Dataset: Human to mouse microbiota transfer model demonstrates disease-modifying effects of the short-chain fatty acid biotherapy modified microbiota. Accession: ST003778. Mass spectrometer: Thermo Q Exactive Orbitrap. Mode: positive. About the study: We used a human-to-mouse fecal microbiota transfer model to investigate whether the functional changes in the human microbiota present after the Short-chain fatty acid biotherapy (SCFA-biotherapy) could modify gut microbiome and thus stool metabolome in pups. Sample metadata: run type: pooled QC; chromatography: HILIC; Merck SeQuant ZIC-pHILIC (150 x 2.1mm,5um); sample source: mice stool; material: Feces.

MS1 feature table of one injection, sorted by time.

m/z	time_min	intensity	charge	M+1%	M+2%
321.1452	11.35	1.1e6	-	-	-
321.0759	11.35	1.0e6	-	-	-
294.1818	11.36	1.9e6	-	-	-
309.1086	11.36	1.6e6	-	-	-
255.1085	11.36	1.2e6	-	-	-
353.1344	11.36	1.2e6	-	-	-
288.0885	11.36	1.1e6	-	-	-
261.1813	11.38	4.4e6	1	19	-
138.0491	11.38	1.1e6	-	-	-
434.1661	11.40	2.9e6	1	21	-
182.1028	11.40	2.0e6	-	-	-
356.7094	11.40	1.5e6	-	-	-
277.1182	11.41	3.4e6	-	-	-
331.2348	11.41	3.0e6	-	-	-
314.1724	11.41	2.7e6	-	-	-
380.1561	11.41	2.4e6	-	-	-
291.1068	11.41	1.2e6	-	-	-
296.0747	11.41	1.2e6	-	-	-
331.0994	11.41	1.1e6	-	-	-
345.1310	11.43	1.8e6	-	-	-
251.1397	11.44	2.2e6	-	-	-
241.1073	11.44	1.9e6	-	-	-
111.0555	11.44	1.5e6	-	-	-
410.1309	11.44	1.4e6	-	-	-
266.1025	11.44	1.3e6	-	-	-
249.1241	11.44	1.1e6	-	-	-
307.1657	11.46	3.4e6	-	-	-
391.1885	11.46	2.6e6	-	-	-
186.0879	11.46	2.1e6	-	-	-
344.0923	11.46	1.6e6	-	-	-
354.2030	11.46	1.2e6	-	-	-
180.0871	11.46	1.1e6	-	-	-
221.1137	11.47	1.1e6	-	-	-
188.0566	11.49	1.8e6	-	-	-
285.1577	11.49	1.3e6	-	-	-
346.1612	11.49	1.0e6	-	-	-
138.0553	11.50	4.5e6	-	-	-
206.0667	11.50	2.6e6	-	-	-
241.0823	11.50	1.7e6	-	-	-
371.1585	11.50	1.6e6	-	-	-
223.0829	11.50	1.1e6	-	-	-
219.0872	11.52	2.6e6	-	-	-
454.1934	11.52	1.4e6	-	-	-
329.1711	11.53	1.3e6	-	-	-
357.2501	11.53	1.2e6	-	-	-
452.1769	11.53	1.1e6	-	-	-
223.0938	11.53	1.1e6	-	-	-
380.1340	11.53	1.0e6	-	-	-
217.0691	11.55	2.0e6	-	-	-
382.1628	11.55	1.6e6	-	-	-
173.0562	11.55	1.2e6	-	-	-
221.0928	11.55	1.2e6	-	-	-
514.2517	11.55	1.0e6	-	-	-
286.1415	11.56	2.1e6	-	-	-
158.0453	11.56	2.0e6	-	-	-
177.0763	11.56	1.4e6	-	-	-
197.0543	11.56	1.1e6	-	-	-
262.1492	11.56	1.1e6	-	-	-
237.0872	11.56	1.0e6	-	-	-
186.0768	11.58	5.4e6	1	13	11
293.1139	11.58	4.0e6	-	-	-
276.1440	11.58	3.5e6	-	-	-
320.1633	11.58	3.2e6	-	-	-
175.0720	11.59	5.4e6	-	-	-
315.1181	11.59	2.9e6	-	-	-
231.1344	11.59	1.7e6	-	-	-
295.1657	11.61	4.6e6	-	-	-
298.1149	11.61	2.2e6	-	-	-
225.0874	11.61	2.1e6	-	-	-
211.1069	11.61	1.7e6	-	-	-
362.1443	11.61	1.3e6	-	-	-
215.1397	11.61	1.1e6	-	-	-
142.0867	11.61	1.1e6	-	-	-
176.1287	11.62	2.5e6	-	-	-
344.1674	11.62	1.4e6	-	-	-
251.1032	11.64	4.6e6	-	-	-
240.1234	11.64	1.7e6	-	-	-
355.1626	11.64	1.2e6	-	-	-
457.1834	11.64	1.2e6	-	-	-
336.1282	11.64	1.2e6	-	-	-
416.1562	11.64	1.1e6	-	-	-
316.1383	11.65	2.0e6	-	-	-
205.1385	11.65	1.4e6	-	-	-
305.1352	11.65	1.1e6	-	-	-
197.0928	11.67	2.6e6	-	-	-
140.0822	11.67	2.1e6	-	-	-
173.1290	11.67	2.0e6	-	-	-
270.1092	11.67	1.7e6	-	-	-
329.0847	11.67	1.3e6	-	-	-
314.1442	11.67	1.1e6	-	-	-
153.0550	11.67	1.1e6	-	-	-
244.0798	11.69	5.2e6	-	-	-
414.2029	11.69	3.9e6	1	25	-
385.1728	11.69	1.3e6	-	-	-
332.1330	11.69	1.1e6	-	-	-
381.1871	11.69	1.0e6	-	-	-
254.1143	11.70	1.6e6	-	-	-
171.0657	11.70	1.1e6	-	-	-
207.0870	11.72	2.0e6	-	-	-
413.1920	11.72	1.4e6	-	-	-
424.1815	11.72	1.0e6	-	-	-
255.0968	11.73	1.8e6	-	-	-
306.1546	11.73	1.0e6	-	-	-
271.0928	11.75	1.1e6	-	-	-
177.0876	11.76	2.7e6	-	-	-
285.1438	11.76	1.8e6	-	-	-
341.1339	11.76	1.3e6	-	-	-
346.1122	11.76	1.1e6	-	-	-
300.1064	11.76	1.0e6	-	-	-
379.1981	11.78	3.5e6	-	-	-
214.1081	11.78	2.4e6	-	-	-
188.1034	11.78	1.4e6	-	-	-
434.2273	11.78	1.4e6	-	-	-
349.1607	11.78	1.4e6	-	-	-
337.1240	11.78	1.0e6	-	-	-
654.3113	11.78	1.0e6	-	-	-
289.1126	11.79	2.1e6	-	-	-
305.1238	11.79	1.5e6	-	-	-
417.1887	11.79	1.4e6	-	-	-
183.0770	11.79	1.0e6	-	-	-
127.0505	11.81	5.3e6	-	-	-
213.0877	11.81	2.3e6	-	-	-
418.2302	11.81	1.8e6	-	-	-
245.1614	11.81	1.4e6	-	-	-
306.1192	11.82	3.2e6	-	-	-
222.1342	11.82	2.8e6	-	-	-
351.1767	11.82	2.5e6	-	-	-
227.1143	11.82	2.5e6	-	-	-
206.0454	11.82	2.4e6	-	-	-
330.1153	11.82	2.3e6	-	-	-
234.0779	11.82	2.0e6	-	-	-
310.1768	11.82	1.4e6	-	-	-
380.1970	11.82	1.3e6	-	-	-
313.1033	11.82	1.2e6	-	-	-
214.1191	11.84	1.3e6	-	-	-
301.1388	11.85	2.0e6	-	-	-
337.1406	11.85	1.4e6	-	-	-
323.1247	11.85	1.2e6	-	-	-
289.2068	11.85	1.2e6	-	-	-
287.1367	11.85	1.2e6	-	-	-
261.1294	11.85	1.1e6	-	-	-
348.1776	11.85	1.1e6	-	-	-
198.1243	11.87	2.6e6	-	-	-
202.1192	11.87	2.5e6	-	-	-
344.1343	11.87	2.1e6	-	-	-
332.1658	11.87	1.5e6	-	-	-
201.1072	11.87	1.3e6	-	-	-
321.1297	11.87	1.0e6	-	-	-
228.0985	11.88	4.5e6	-	-	-
373.1603	11.88	1.3e6	-	-	-
230.1394	11.90	4.4e6	1	18	-
220.0821	11.90	2.7e6	-	-	-
222.0549	11.90	2.5e6	-	-	-
192.1238	11.90	1.4e6	-	-	-
301.1151	11.90	1.3e6	-	-	-
311.1598	11.90	1.0e6	-	-	-
279.1081	11.91	1.8e6	-	-	-
238.0716	11.93	5.4e6	1	17	-
266.0758	11.93	1.8e6	-	-	-
264.1449	11.93	1.4e6	-	-	-
205.0826	11.94	4.6e6	-	-	-
258.1339	11.94	3.6e6	-	-	-
347.1246	11.94	3.3e6	-	-	-
319.1506	11.94	2.3e6	-	-	-
319.0990	11.94	2.1e6	-	-	-
427.1831	11.94	2.1e6	-	-	-
386.1540	11.94	1.5e6	-	-	-
313.1529	11.96	3.1e6	-	-	-
317.1603	11.96	1.2e6	-	-	-
368.1814	11.96	1.2e6	-	-	-
428.1786	11.96	1.1e6	-	-	-
355.1498	11.98	1.8e6	-	-	-
358.1629	11.98	1.3e6	-	-	-
293.1500	11.98	1.0e6	-	-	-
452.1770	11.99	1.0e6	-	-	-
273.1076	12.01	3.8e6	-	-	-
165.0551	12.01	1.8e6	-	-	-
331.1296	12.01	1.6e6	-	-	-
173.0426	12.02	2.5e6	-	-	-
183.0658	12.02	1.9e6	-	-	-
240.0735	12.02	1.3e6	-	-	-
368.2185	12.02	1.1e6	-	-	-
292.1034	12.04	5.3e6	-	-	-
304.1393	12.04	3.1e6	-	-	-
224.0561	12.04	1.3e6	-	-	-
234.0436	12.04	1.1e6	-	-	-
332.1933	12.04	1.1e6	-	-	-
253.0823	12.05	1.5e6	-	-	-
416.2623	12.05	1.4e6	-	-	-
366.1310	12.05	1.1e6	-	-	-
170.0929	12.07	5.1e6	-	-	-
254.0888	12.07	4.1e6	-	-	-
144.0772	12.07	2.4e6	-	-	-
209.1396	12.07	1.5e6	-	-	-
289.1759	12.08	3.1e6	-	-	-
217.1553	12.08	3.0e6	-	-	-
285.0546	12.08	2.4e6	-	-	-
399.1857	12.08	2.4e6	-	-	-
319.1330	12.08	1.7e6	-	-	-
424.1815	12.08	1.2e6	-	-	-
